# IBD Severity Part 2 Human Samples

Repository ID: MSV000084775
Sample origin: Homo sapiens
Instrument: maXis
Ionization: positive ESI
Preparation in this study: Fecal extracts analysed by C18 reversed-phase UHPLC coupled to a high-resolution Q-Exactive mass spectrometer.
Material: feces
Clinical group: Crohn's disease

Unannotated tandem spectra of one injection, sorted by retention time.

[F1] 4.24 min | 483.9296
strong (>30%): 481.9359 482.2706
medium (5-30%): 133.0875 144.0792 89.0603
weak (<5%): 166.0931 177.1148 467.2608 188.1069 210.1194

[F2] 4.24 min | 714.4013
strong (>30%): 711.9346 712.4380 711.4094 133.0879 166.0930 188.1058
medium (5-30%): 703.4252 89.0604 232.1339 210.1210 177.1151 144.0794 254.1479 703.9260 276.1611 221.1416 704.4291

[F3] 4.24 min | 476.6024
strong (>30%): 133.0878 89.0606 144.0790 177.1151 166.0927 188.1063
medium (5-30%): 221.1412 210.1195 137.0646 232.1331 254.1467 174.0751 196.0892 134.0907

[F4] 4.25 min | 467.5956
strong (>30%): 133.0878 89.0604 177.1149 144.0788
medium (5-30%): 124.0824 102.0687 166.0930 221.1423 146.0959 80.0553 73.0287 188.1058 437.2445 134.0911 393.2177 349.1902 87.0450 131.0717 155.1019 168.1092
weak (<5%): 90.0643 117.0921 305.1633 111.0738 178.1180

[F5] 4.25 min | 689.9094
strong (>30%): 133.0878 177.1152 89.0604
medium (5-30%): 221.1423 155.1012 199.1286 124.0825 146.0957 265.1694 87.0449 131.0713 175.1004 243.1547 102.0689 689.9091 309.1973 166.0938 168.1100 117.0923 178.1185 144.0796 134.0916
weak (<5%): 219.1254 188.1051 113.0624 353.2260 232.1331 254.1501 80.0543 210.1195 397.2533 73.0656 161.1207 164.1060 90.0642 190.1231

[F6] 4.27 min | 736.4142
strong (>30%): 736.4207
medium (5-30%): 733.9399
weak (<5%): 734.4415 133.0855 733.4125 166.0905 188.1032 210.1168 89.0586 725.4302 232.1297 144.0768 177.1120 725.9291 254.1443 276.1568 221.1389 726.4334

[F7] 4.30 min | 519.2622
strong (>30%): 498.6056 498.9398 503.9269 504.2626
medium (5-30%): 499.2735 504.5934 489.2578 133.0842 251.0785 501.9214 489.5854 177.1114 277.0960 499.6095 496.5986 502.2601 89.0570
weak (<5%): 166.0902 496.9339 182.0581 195.0584 233.0686 497.2725 504.9286 144.0765 489.9195 516.2821 445.2276 111.0407 474.5741 284.1362 129.0515 221.1063 321.1238 177.0801

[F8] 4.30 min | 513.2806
strong (>30%): 513.2812
medium (5-30%): 511.2754 511.6099
weak (<5%): 133.0842 144.0756 89.0584 166.0885 177.1103 188.1021 210.1152 232.1280 221.1375

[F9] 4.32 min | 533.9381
strong (>30%): 513.2814 513.6155 530.7991 518.6032 518.9373 513.9490
medium (5-30%): 531.3008 519.2723 503.9271 511.2752 504.2617 511.6093 133.0843 514.2869 519.6063 516.5989 277.0956
weak (<5%): 233.0688 531.8043 516.9290 177.1108 251.0801 504.5963 144.0755 195.0580 445.2248 166.0888 160.0460 120.0454 111.0411 221.1350 321.1223 530.2941 207.0548 489.9160 199.0923

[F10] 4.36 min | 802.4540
strong (>30%): 802.4543
medium (5-30%): 799.9753 800.4774
weak (<5%): 133.0839 799.4447 177.1111 188.1026 89.0580 791.4655 232.1277 166.0893 254.1413 210.1157 221.1375 791.9634 144.0769 792.4698 276.1548

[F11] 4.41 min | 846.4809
strong (>30%): 846.4810
medium (5-30%): 844.5043 844.0001 177.1109
weak (<5%): 133.0843 89.0583 843.4735 835.4877 188.1012 254.1408 221.1357 835.9882 265.1647 166.0882 210.1156 836.4921 232.1303 144.0771 117.0896 199.1211 243.1512 353.2150 837.0038 276.1557 175.0947

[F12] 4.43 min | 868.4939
strong (>30%): 868.4958
medium (5-30%): 866.0158 866.5163 133.0841 177.1114
weak (<5%): 221.1383 865.4863 89.0586 188.1032 309.1892 232.1298 254.1429 857.5060 858.0070 166.0896 265.1639 243.1500 210.1157 397.2430 199.1250 276.1553 353.2166 155.0980 175.0952 441.2687 117.0909 87.0441 219.1221 858.5013 161.1142 131.0679 859.0048 298.1690 573.3499 865.0370 485.2919

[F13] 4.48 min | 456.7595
strong (>30%): 133.0830 89.0574 102.0651 177.1094 124.0779
medium (5-30%): 73.0265 80.0523 146.0911 144.0735 87.0421 155.0955 221.1374 131.0672 134.0867 166.0867 174.0696 196.0832
weak (<5%): 137.0603 90.0604 58.0398 455.2365 152.0564 111.0702 175.0921 393.2050 143.0636 437.2331 218.0959 178.1120 117.0890 232.1255

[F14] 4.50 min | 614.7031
strong (>30%): 133.0800 89.0552 177.1048 144.0704 166.0826
medium (5-30%): 188.0956 124.0750 221.1296 102.0629 210.1080 146.0874 155.0919 232.1199 265.1544 254.1330 87.0394 80.0502 199.1164 134.0833 168.1001 175.0885 437.2188 131.0646 349.1704
weak (<5%): 393.1975 178.1078 309.1788 117.0849 276.1459 190.1119 73.0244 481.2440 525.2708 243.1413

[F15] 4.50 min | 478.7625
strong (>30%): 133.0797 89.0550 477.2391 177.1045 144.0704 166.0831
medium (5-30%): 102.0625 124.0751 188.0952 221.1293 146.0871 137.0566 437.2191 80.0504 73.0245 210.1073 393.1951 87.0395 475.7364 475.9848 476.2376 175.0815

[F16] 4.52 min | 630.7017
strong (>30%): 133.0769 177.1007 89.0532 144.0672 166.0792
medium (5-30%): 188.0910 124.0721 221.1244 210.1036 102.0605 146.0839 155.0891 628.6425 628.9772 232.1156 87.0380 199.1128 265.1482 254.1268 134.0803 131.0612 168.0952 117.0830 393.1870 175.0856 80.0486 437.2095
weak (<5%): 178.1035 349.1632 481.2357 309.1713 73.0233 243.1357 525.2605

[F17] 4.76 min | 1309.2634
strong (>30%): 1309.2722
medium (5-30%): 1306.7761 1306.2759 1307.2839 1305.7545
weak (<5%): 177.1124 485.3016 353.2185 133.0841 529.3298 441.2716 573.3587 309.1957 618.3840 89.0593 705.4343 793.4948 221.1398 591.3671 749.4584 992.6044 547.3432 925.5629 175.0955 397.2479 855.5280 1189.7227 1306.5643 679.4047 987.6049 1101.6689 969.5811 1304.1844 1031.6318 503.3045 837.5110

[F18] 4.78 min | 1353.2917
strong (>30%): 1350.3556 1350.8632 1351.3640 1349.8436
medium (5-30%): 177.1182 133.0909 221.1486 485.3191 441.2865 265.1738 749.4855 617.3998 353.2313 723.4744
weak (<5%): 705.4545 573.3780 529.3473 661.4323 635.4161 925.6050 793.5159 309.2045 486.3272 881.5738 1189.7827 574.3777 1013.6716 1102.7300 415.2789 750.4742 1145.7430 969.6311 724.4688 926.6061 619.4127 1124.2244

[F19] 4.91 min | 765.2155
strong (>30%): 133.0869 177.1141 89.0599 221.1412 124.0817
medium (5-30%): 146.0949 155.1006 102.0682 199.1284 168.1091 265.1674 243.1552 87.0440 190.1223 175.0980 117.0916 80.0551 219.1244 309.1950 131.0709 178.1168
weak (<5%): 353.2240 134.0903 161.1183 212.1358 113.0607 166.0945 222.1449 73.0282 397.2511 73.0649 529.3277 485.3002 144.0787 287.1821 441.2744

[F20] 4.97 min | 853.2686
strong (>30%): 133.0813 177.1062 221.1320 89.0562
medium (5-30%): 199.1191 146.0889 265.1565 124.0760 155.0935 168.1014 243.1448 190.1137 102.0638 117.0866 309.1822 87.0406 175.0905 131.0656 219.1163 353.2071 134.0846 212.1265 161.1129 113.0560 397.2344 441.2578 178.1092 287.1700
weak (<5%): 222.1354 573.3330 80.0511 201.1064 188.0962 234.1389 485.2844 351.1901

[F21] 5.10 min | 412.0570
strong (>30%): 392.0436 333.0777
medium (5-30%): 313.0712 331.0621 393.0475 312.0630 332.0697 287.0733 334.0807 267.0669 311.0553 394.0415 362.0422 344.0549
weak (<5%): 249.0776 328.0498 269.0843 318.0545 314.0748 263.0766 364.0605 288.0772 286.0657 268.0753 237.0730 361.0552 330.0663 284.0569 247.0611 295.0598 329.0649 289.0910 186.0353 194.0926 315.0651

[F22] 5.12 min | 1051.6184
strong (>30%): 412.0492
medium (5-30%): 861.0424 413.0529 133.0826 862.0430 879.0509 414.0482 177.1084 221.1334 863.0433 243.1457
weak (<5%): 89.0568 265.1578 309.1841 865.0291 880.0660 199.1228 155.0956 287.1734 881.0543 864.0375

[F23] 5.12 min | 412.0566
strong (>30%): 392.0586 333.0900
medium (5-30%): 313.0830 312.0761 393.0620 331.0750 332.0810 287.0842 267.0765 311.0683 334.0944 249.0884
weak (<5%): 362.0579 344.0652 318.0681 314.0858 268.0834 394.0601 328.0588 315.0791 269.0911 364.0736 361.0749 186.0437 289.0990 263.0863 286.0767 165.0397 330.0702 166.0488 329.0813 305.0614 185.0477 218.0878 147.0459

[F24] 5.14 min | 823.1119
strong (>30%): 412.0654
medium (5-30%): 413.0681 133.0872 89.0602 414.0630 177.1149
weak (<5%): 166.0925 102.0683 144.0787 124.0828 188.1055 117.0921 232.1322

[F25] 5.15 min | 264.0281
strong (>30%): 253.0228 195.0161 217.0750 244.0161 204.0257 197.0301 262.0761 220.0152 118.9329 247.0686 190.0643
medium (5-30%): 136.9415 58.9593 235.0089 115.0388 115.9989 74.9762 236.0678 154.9566

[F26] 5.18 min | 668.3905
strong (>30%): 133.0820 177.1075 89.0567 124.0769
medium (5-30%): 146.0895 102.0644 166.0856 221.1325 144.0729 188.0983 155.0948 168.1021 87.0408 210.1105 232.1244 254.1366 199.1195 117.0878 80.0520 276.1497 265.1570 175.0911 73.0256 131.0666 134.0858 309.1837 178.1114
weak (<5%): 664.8624 190.1157 437.2253 243.1460 657.3562 219.1156 419.2201 664.6967 613.3226

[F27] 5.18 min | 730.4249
strong (>30%): 133.0818 177.1077 89.0566 124.0764
medium (5-30%): 146.0898 166.0863 221.1323 188.0980 102.0643 144.0729 155.0941 199.1200 232.1234 168.1028 210.1115 87.0408 243.1459 117.0871 265.1563 80.0512 219.1163 175.0892 279.8146 309.1800 113.0560 254.1355 178.1110 131.0669 276.1487 235.7867
weak (<5%): 134.0858 190.1159 193.1063 437.2321 283.1681 199.0886

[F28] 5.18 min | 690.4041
strong (>30%): 133.0819 177.1078 89.0567 124.0766
medium (5-30%): 144.0725 102.0639 146.0892 155.0950 166.0853 221.1315 188.0989 210.1117 168.1022 87.0410 232.1248 687.3749 687.1734 254.1370 265.1568 199.1208 80.0514 134.0851 190.1152 117.0873 175.0888 73.0258 686.9764 178.1101 687.5723 113.0560 131.0665 309.1818
weak (<5%): 687.7752 235.7884 276.1516 193.1069

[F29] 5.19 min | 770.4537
strong (>30%): 133.0819 177.1072 89.0563
medium (5-30%): 124.0766 155.0948 146.0898 166.0864 221.1320 144.0723 199.1206 188.0971 210.1102 254.1361 168.1022 265.1559 232.1242 87.0406 102.0644 80.0514 113.0566 175.0883 243.1447 117.0878 131.0666 190.1145 766.6214 134.0878 276.1521 309.1839 279.8121 397.2332 178.1096
weak (<5%): 73.0250 212.1290 245.1318 298.1628

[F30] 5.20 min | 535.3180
strong (>30%): 133.0830 89.0576 177.1090 102.0654 124.0783
medium (5-30%): 144.0749 146.0914 166.0871 155.0957 80.0519 73.0265 221.1342 87.0420 486.0209 137.0600 168.1028 188.1000 199.1224 210.1129 232.1268 175.0862 437.2303 525.2759 111.0697 134.0869 481.2585 203.0971
weak (<5%): 90.0617 393.2016 357.2736 254.1423 117.0870 131.0661 190.1165 219.1127 178.1120

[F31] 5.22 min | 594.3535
strong (>30%): 133.0826 89.0570 177.1080 124.0771 102.0649
medium (5-30%): 144.0729 146.0899 221.1335 166.0865 188.0998 155.0948 80.0519 210.1123 87.0414 73.0260 168.1033 232.1252 117.0878 254.1400 190.1146 591.1545 134.0859 131.0669 591.3182 199.1206 591.4891
weak (<5%): 529.2096 525.2829 569.3041 175.0878 481.2544 265.1511 178.1129 511.1988 113.0572 283.1709

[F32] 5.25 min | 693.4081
strong (>30%): 133.0816 177.1069 89.0565 124.0763
medium (5-30%): 166.0849 146.0896 221.1315 144.0724 188.0971 102.0641 155.0942 210.1095 254.1330 168.1012 199.1191 87.0408 232.1216 80.0511 117.0868 309.1782 175.0884 265.1575 134.0848 73.0256
weak (<5%): 243.1452 131.0655 279.8145 73.0624 190.1170 419.2114 219.1152 276.1482 613.3245 199.0895 353.2095 236.1202

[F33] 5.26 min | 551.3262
strong (>30%): 133.0816 89.0561 177.1059 124.0764 102.0639
medium (5-30%): 188.0980 144.0728 146.0882 166.0847 155.0939 221.1315 210.1116 168.1012 73.0258 529.2003 80.0511 87.0406 175.0822 134.0840 254.1332 232.1233 178.1097 190.1148 137.0575 481.2453 393.2040 199.1180 530.2049
weak (<5%): 525.2781 331.1650 131.0648 276.1472 113.0555 117.0860 447.2262 437.2249

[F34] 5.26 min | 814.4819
strong (>30%): 177.1073 133.0810 166.0846 221.1326
medium (5-30%): 89.0560 232.1242 124.0762 199.1181 188.0969 102.0639 117.0866 210.1128 144.0714 376.3097 265.1530 243.1476 168.1010 190.1151 219.1159 155.0931 175.0910 254.1314 178.1121 73.0625 283.1698 90.0587 146.0915 276.1492 159.0930 131.0641 207.7828 113.0564 309.1760 80.0505 353.2063 397.2293

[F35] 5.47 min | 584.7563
strong (>30%): 133.0840 89.0578 177.1101 124.0785 102.0653
medium (5-30%): 146.0914 144.0757 166.0878 221.1351 73.0268 188.1012 87.0421 155.0965 210.1140 80.0528 168.1049 232.1271 111.0707 481.2589 117.0887 175.0888 276.1538
weak (<5%): 199.1205 265.1611 525.2921 190.1174 254.1418 437.2349 73.0633 583.2541 219.1186 134.0873 143.0663 193.1077 569.3083 131.0679

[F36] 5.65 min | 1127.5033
strong (>30%): 155.0678 367.1570 381.1727 205.1069
medium (5-30%): 173.0779 191.0904 557.2354 345.1523 395.1831 141.0510 353.1450 543.2333 109.0253 521.2195 331.1355 571.2563 313.1273 525.2015 507.2068 544.2264 382.1722 317.1197 192.0940 572.2535 157.0799 354.1499 679.2650 1087.8003 207.1089
weak (<5%): 299.1109 332.1318

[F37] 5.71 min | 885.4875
strong (>30%): 545.2079 543.1914 527.1985 525.1805 563.2176
medium (5-30%): 546.2148 885.4990 547.2122 564.2197 528.2053 89.0576 142.9379 501.2231 544.1923 177.1087 155.0698 191.0903 478.7160 413.2664 529.2018 133.0861 159.0639 477.1978 87.0419 173.0852 299.1187
weak (<5%): 526.1978 188.1014 157.0839 411.2513 478.2430 243.1579 403.2389 533.2290 565.2238 95.0467

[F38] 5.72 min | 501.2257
strong (>30%): 142.9372
medium (5-30%): 445.2257 144.9334 427.2174
weak (<5%): 73.0273 160.9447 152.0556 449.2648 255.2084 446.2261 321.1205 89.0577 145.0141 251.0849 411.2444 135.1137 431.2661 334.1845 81.0542 190.0434 166.0872 190.1179

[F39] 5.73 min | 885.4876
strong (>30%): 543.1929 525.1815
medium (5-30%): 544.1963 526.1851 545.1984 527.1865 501.2251 476.1957 142.9369 411.2492
weak (<5%): 546.2093 155.0693 124.0787 133.0826 89.0590 547.2021 173.0792 477.2061 883.4691 205.1080 102.0660 177.1094 529.1744 144.0775 476.6962

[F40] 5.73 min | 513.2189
strong (>30%): 445.2257 427.2126
medium (5-30%): 446.2298 463.2401 177.1100 447.2353 89.0580 428.2190 73.0264 436.2194 411.2396 446.1873
weak (<5%): 81.0682 124.0801 80.0526 449.2251 263.1211
